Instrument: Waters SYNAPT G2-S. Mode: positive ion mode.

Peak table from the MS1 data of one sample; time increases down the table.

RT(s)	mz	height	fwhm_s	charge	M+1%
308	189.055	2.3e2	1	-	-
313	125.105	3.0e2	1	-	-
314	359.214	2.1e2	4	-	-
314	291.131	2.2e2	1	-	-
314	230.049	2.1e2	2	-	-
319	189.055	2.5e2	1	-	-
320	125.106	3.6e2	1	-	-
331	125.105	2.6e2	2	-	-
334	479.236	2.2e2	1	-	-
335	189.054	2.4e2	2	-	-
336	124.037	2.4e2	2	-	-
339	189.056	2.2e2	2	-	-
342	124.038	3.2e2	2	-	-
346	124.037	2.7e2	2	-	-
347	189.054	2.3e2	1	-	-
349	377.167	2.4e2	2	-	-
350	125.105	2.2e2	2	-	-
358	291.131	2.2e2	1	-	-
359	124.038	2.7e2	1	-	-
360	189.055	3.0e2	1	-	-
363	171.147	2.2e2	2	-	-
364	189.054	2.6e2	4	-	-
364	230.049	2.1e2	2	-	-
364	69.033	2.1e2	1	-	-
365	291.134	2.1e2	2	-	-
367	124.038	2.4e2	3	-	-
367	136.059	2.4e2	2	-	-
370	189.055	3.2e2	1	-	-
372	69.033	2.1e2	3	-	-
372	136.060	2.1e2	1	-	-
373	291.132	2.6e2	5	-	-
374	189.054	2.4e2	2	-	-
377	125.105	2.3e2	1	-	-
377	230.048	2.7e2	1	-	-
379	291.136	2.3e2	1	-	-
380	189.054	2.7e2	3	-	-
382	291.133	3.1e2	2	-	-
384	377.169	2.3e2	4	-	-
385	171.146	2.2e2	2	-	-
387	136.061	2.2e2	1	-	-
388	124.038	3.0e2	1	-	-
389	136.060	2.3e2	1	-	-
390	189.055	3.4e2	3	-	-
391	171.110	3.2e2	1	-	-
398	291.135	2.2e2	1	-	-
399	189.055	2.5e2	3	-	-
399	124.037	2.2e2	1	-	-
400	189.055	3.5e2	1	-	-
401	171.109	3.7e2	3	-	-
402	125.106	2.3e2	1	-	-
403	291.133	3.3e2	2	-	-
404	171.111	2.8e2	2	-	-
404	171.109	3.9e2	2	-	-
404	136.061	2.6e2	1	-	-
405	377.167	2.2e2	4	-	-
406	189.055	2.5e2	6	-	-
408	136.060	2.5e2	1	-	-
410	124.037	2.1e2	2	-	-
411	136.060	2.6e2	1	-	-
412	69.033	2.2e2	3	-	-
413	291.129	3.7e2	2	-	-
413	377.166	2.8e2	1	-	-
414	291.133	2.9e2	3	-	-
421	125.106	2.1e2	1	-	-
422	136.059	2.1e2	2	-	-
426	291.133	3.4e2	3	1	28
426	114.090	2.1e2	1	-	-
428	189.054	3.4e2	2	-	-
429	421.227	2.3e2	1	-	-
431	171.110	3.5e2	1	-	-
431	279.089	2.1e2	3	-	-
434	333.143	2.7e2	1	-	-
435	291.131	3.3e2	5	-	-
435	171.110	3.4e2	2	-	-
436	377.167	2.1e2	7	1	36
436	171.112	3.2e2	1	-	-
437	333.142	2.6e2	1	-	-
439	189.054	3.2e2	5	-	-
439	421.228	2.5e2	5	-	-
444	189.054	3.5e2	2	-	-
446	377.166	2.7e2	3	-	-
446	491.268	2.0e2	1	-	-
446	189.058	2.4e2	1	-	-
450	291.133	4.3e2	4	-	-
450	355.122	2.2e2	2	-	-
453	230.048	2.4e2	1	-	-
454	125.106	2.2e2	1	-	-
456	171.110	3.3e2	1	-	-
456	333.145	2.2e2	4	-	-
457	189.055	3.1e2	6	-	-
458	230.052	2.4e2	2	-	-
459	69.032	2.2e2	2	-	-
461	189.056	2.2e2	1	-	-
462	230.048	2.1e2	3	-	-
463	377.167	2.2e2	1	-	-
464	479.233	2.5e2	1	-	-
464	421.228	2.3e2	4	-	-
465	365.204	2.1e2	3	-	-
465	355.126	2.1e2	2	-	-
465	333.144	2.0e2	1	-	-
